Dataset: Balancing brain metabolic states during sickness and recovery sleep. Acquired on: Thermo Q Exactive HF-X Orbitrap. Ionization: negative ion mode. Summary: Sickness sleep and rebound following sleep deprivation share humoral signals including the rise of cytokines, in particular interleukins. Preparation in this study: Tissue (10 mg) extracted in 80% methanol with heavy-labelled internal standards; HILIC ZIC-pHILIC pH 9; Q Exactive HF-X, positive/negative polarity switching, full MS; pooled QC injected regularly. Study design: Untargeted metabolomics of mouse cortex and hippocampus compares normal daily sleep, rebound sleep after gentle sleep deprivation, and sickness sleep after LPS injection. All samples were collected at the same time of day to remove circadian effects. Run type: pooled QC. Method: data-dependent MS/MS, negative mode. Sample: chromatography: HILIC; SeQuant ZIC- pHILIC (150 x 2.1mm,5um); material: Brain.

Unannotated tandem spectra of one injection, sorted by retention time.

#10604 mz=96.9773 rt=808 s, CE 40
78.9590  100
96.9768  3

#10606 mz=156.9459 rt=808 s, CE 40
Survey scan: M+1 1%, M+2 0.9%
78.9590  100
156.9460  96

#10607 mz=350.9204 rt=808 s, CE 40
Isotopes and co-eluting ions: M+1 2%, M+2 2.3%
78.9589  20
156.9460  77
174.9567  100

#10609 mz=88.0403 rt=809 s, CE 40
78.9590  61
80.9633  54
88.0404  100

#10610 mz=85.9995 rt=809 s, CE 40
78.9589  91
85.9995  100

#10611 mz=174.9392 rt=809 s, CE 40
78.9590  40
156.9460  100

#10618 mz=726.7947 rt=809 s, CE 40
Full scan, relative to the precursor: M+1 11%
78.9589  10
156.9460  13
276.8893  10
278.8683  21
338.8573  8
356.8560  43
374.8669  100
550.8322  27

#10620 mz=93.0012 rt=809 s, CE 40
65.0394  33
73.0114  57
74.9907  100
76.9875  55
93.0015  32

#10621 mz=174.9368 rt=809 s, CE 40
78.9590  40
156.9460  100

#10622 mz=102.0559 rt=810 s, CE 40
73.0294  32
79.0270  4
79.0576  4
84.0458  5
102.0558  100

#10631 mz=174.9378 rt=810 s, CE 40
78.9589  40
156.9460  100

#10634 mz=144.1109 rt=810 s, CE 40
59.9279  6
99.9257  82
100.9256  7
101.0604  14
144.1113  100

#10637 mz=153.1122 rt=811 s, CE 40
78.9589  25
90.9235  7
108.9335  4
123.0086  4
123.0410  4
125.0971  7
153.1123  100

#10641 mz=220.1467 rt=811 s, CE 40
55.0444  1
98.9497  1
134.0704  1
148.0524  6
203.0308  1
205.1232  28
220.1472  100

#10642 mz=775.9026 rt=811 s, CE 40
68.8823  11
78.9591  13
87.8909  10
156.9458  82
162.0417  13
174.9563  100
231.1673  13
350.9210  15

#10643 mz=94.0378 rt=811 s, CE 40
66.0348  10
66.0429  2
74.0111  3
75.9904  3
76.9699  67
78.9589  36
94.0379  100

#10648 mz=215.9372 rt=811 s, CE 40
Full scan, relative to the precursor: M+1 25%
54.0295  3
58.8914  3
78.9591  22
91.1230  3
100.9146  3
110.9068  4
116.0620  3
116.9290  6
119.8864  3
197.9269  75
199.8507  6
215.9375  100

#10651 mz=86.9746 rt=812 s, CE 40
78.9590  100

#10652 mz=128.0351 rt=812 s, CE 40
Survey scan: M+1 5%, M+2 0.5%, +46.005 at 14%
53.8310  1
54.0043  1
59.6138  1
60.4149  1
61.8335  1
82.0298  2
128.0352  100

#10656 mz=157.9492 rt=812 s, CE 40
78.9590  100
79.9633  9
80.9632  6
157.9495  81

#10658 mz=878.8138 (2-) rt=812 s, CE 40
156.9460  45
174.9566  100
350.9207  53
526.8846  17

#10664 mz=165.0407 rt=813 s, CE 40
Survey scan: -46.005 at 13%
74.9906  8
79.9574  5
91.0219  5
93.0011  3
93.0344  2
121.0293  18
137.0243  2
149.0093  100
165.0409  20

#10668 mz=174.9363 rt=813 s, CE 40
78.9589  41
156.9460  100

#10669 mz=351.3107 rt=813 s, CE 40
78.9589  19
156.9459  76
174.9566  100

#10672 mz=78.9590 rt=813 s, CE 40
78.9589  100

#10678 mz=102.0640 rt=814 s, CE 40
73.0294  70
78.0818  9
93.9217  10
102.0637  100

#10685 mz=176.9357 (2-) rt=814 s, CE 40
78.9590  50
80.9632  18
156.9460  19
158.9254  7
158.9502  100
167.9304  2
176.9356  8

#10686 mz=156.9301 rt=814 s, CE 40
78.9590  100

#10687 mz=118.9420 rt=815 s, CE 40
50.9117  2
78.0193  3
78.9590  100
99.9254  4
101.9238  30
101.9302  4

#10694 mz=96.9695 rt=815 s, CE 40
78.9590  100
96.9696  18
